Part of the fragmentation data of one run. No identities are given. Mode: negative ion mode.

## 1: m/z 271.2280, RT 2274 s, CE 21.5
mass:
68.994; 112.984; 169.989; 225.222; 271.228
Rel. Int.:
5; 100; 2; 2; 95

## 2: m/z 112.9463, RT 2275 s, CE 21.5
mass:
59.049; 68.994
Rel. Int.:
2; 100

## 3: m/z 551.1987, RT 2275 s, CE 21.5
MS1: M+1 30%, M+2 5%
mass:
68.994; 112.984
Rel. Int.:
10; 100

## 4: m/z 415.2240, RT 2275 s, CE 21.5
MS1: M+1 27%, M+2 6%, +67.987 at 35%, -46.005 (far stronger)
mass:
112.984; 144.921; 200.851; 212.910; 214.916; 218.833; 240.725; 242.914; 291.853
Rel. Int.:
52; 49; 47; 100; 49; 54; 46; 52; 47

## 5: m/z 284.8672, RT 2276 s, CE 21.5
mass:
112.984; 158.889; 252.877; 284.867
Rel. Int.:
13; 11; 100; 3

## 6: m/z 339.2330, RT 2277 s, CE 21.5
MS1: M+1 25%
mass:
163.111; 339.233
Rel. Int.:
4; 100

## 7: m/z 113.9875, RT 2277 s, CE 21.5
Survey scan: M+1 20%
mass:
57.033; 59.049; 68.994; 69.998; 113.988
Rel. Int.:
4; 3; 100; 74; 16

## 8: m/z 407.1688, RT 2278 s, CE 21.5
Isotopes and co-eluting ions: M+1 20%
mass:
68.994; 112.984; 139.177; 169.102; 296.022; 313.782; 391.187
Rel. Int.:
7; 100; 3; 2; 3; 3; 3

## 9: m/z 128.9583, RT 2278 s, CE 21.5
mass:
85.028; 101.023
Rel. Int.:
100; 23

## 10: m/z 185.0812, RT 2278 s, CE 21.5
mass:
71.082; 84.013; 123.080; 125.096; 140.899; 141.054; 141.091; 156.894; 185.081
Rel. Int.:
19; 3; 5; 26; 75; 4; 52; 100; 38

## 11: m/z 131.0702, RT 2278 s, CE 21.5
mass:
85.064; 87.044; 113.011; 113.925; 131.070
Rel. Int.:
41; 100; 12; 37; 83

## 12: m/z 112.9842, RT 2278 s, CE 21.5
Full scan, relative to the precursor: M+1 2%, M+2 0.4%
mass:
59.049; 68.994; 69.930; 112.984
Rel. Int.:
2; 100; 3; 9

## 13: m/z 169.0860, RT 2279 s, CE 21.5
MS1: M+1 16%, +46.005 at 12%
mass:
71.049; 83.049; 97.064; 123.081; 125.059; 125.096; 169.086
Rel. Int.:
7; 6; 10; 5; 9; 100; 50

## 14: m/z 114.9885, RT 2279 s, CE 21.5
mass:
68.994; 69.998; 71.012; 71.046; 78.018; 99.924; 114.988
Rel. Int.:
100; 6; 8; 19; 4; 33; 13

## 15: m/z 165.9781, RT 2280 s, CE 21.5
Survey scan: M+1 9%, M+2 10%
mass:
57.974; 122.023; 122.059; 135.823; 165.978
Rel. Int.:
1; 1; 1; 1; 100

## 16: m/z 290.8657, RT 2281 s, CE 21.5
mass:
112.984; 164.888; 258.848; 258.876; 290.864
Rel. Int.:
3; 13; 3; 100; 3

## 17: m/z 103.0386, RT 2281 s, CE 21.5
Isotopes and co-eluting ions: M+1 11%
mass:
57.033; 59.012; 59.049; 64.949; 103.038
Rel. Int.:
100; 5; 17; 5; 26

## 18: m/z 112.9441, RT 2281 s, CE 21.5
mass:
59.049; 68.994
Rel. Int.:
2; 100

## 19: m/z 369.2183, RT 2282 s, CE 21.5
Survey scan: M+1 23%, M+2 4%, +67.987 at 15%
mass:
112.984; 232.986; 233.166; 295.181
Rel. Int.:
8; 34; 71; 100

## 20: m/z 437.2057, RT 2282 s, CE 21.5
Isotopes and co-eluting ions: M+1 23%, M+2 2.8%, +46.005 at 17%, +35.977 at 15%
mass:
68.994; 112.984
Rel. Int.:
9; 100

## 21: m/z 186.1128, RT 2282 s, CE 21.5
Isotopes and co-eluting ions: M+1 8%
mass:
58.908; 89.897; 99.925; 100.062; 112.984; 125.096; 142.897; 158.892; 169.086; 186.113
Rel. Int.:
1; 1; 2; 1; 2; 64; 12; 22; 2; 100

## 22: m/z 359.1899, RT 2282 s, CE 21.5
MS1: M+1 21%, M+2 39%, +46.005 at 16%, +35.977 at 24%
mass:
54.429; 69.839; 112.984; 233.166; 295.180
Rel. Int.:
9; 100; 24; 37; 23

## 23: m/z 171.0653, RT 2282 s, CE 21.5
mass:
58.061; 68.994; 74.960; 76.956; 77.012; 102.955; 109.065; 112.984; 127.075; 160.120; 171.065
Rel. Int.:
5; 12; 22; 53; 5; 16; 8; 100; 99; 7; 44

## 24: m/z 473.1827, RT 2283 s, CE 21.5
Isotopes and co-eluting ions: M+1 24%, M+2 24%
mass:
55.038; 59.915; 68.994; 70.029; 84.084; 112.984; 186.970; 459.542
Rel. Int.:
3; 3; 8; 3; 3; 100; 3; 4

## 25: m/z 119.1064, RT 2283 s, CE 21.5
mass:
61.987; 100.924; 101.923
Rel. Int.:
100; 52; 81

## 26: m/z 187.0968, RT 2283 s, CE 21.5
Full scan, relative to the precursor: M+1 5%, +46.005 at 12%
mass:
59.012; 97.064; 99.924; 100.932; 101.018; 115.919; 116.927; 125.060; 125.096; 126.099; 129.054; 141.128; 142.897; 143.070; 143.106; 143.898; 145.888; 158.892; 159.893; 169.086; 187.097
Rel. Int.:
3; 1; 3; 1; 1; 2; 2; 2; 49; 2; 1; 2; 12; 3; 1; 17; 1; 22; 26; 2; 100

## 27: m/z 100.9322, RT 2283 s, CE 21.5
mass:
55.085; 100.932
Rel. Int.:
2; 100

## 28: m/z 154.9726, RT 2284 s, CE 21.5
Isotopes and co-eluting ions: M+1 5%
mass:
58.990; 60.986; 68.994; 101.037; 111.080; 112.984; 154.972
Rel. Int.:
10; 28; 17; 2; 2; 100; 3

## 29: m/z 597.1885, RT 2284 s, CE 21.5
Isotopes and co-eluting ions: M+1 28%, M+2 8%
mass:
100.932; 112.984; 115.919; 158.974; 357.231
Rel. Int.:
16; 19; 38; 100; 2

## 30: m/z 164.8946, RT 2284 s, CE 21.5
mass:
54.015; 71.044; 121.028; 121.065; 149.009; 161.880; 164.895
Rel. Int.:
2; 2; 28; 5; 3; 3; 100

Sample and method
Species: Solanum lycopersicum
Acquired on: Thermo Q Exactive Plus Orbitrap
Preparation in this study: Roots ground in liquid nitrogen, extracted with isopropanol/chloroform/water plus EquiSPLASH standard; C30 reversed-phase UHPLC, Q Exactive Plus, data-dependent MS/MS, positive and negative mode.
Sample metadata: material: roots; treatment: hypoxia (48 h waterlogging); strain: Moneymaker; method: C30 reversed phase, negative mode; extract: isopropanol/chloroform/methanol lipid extraction
Data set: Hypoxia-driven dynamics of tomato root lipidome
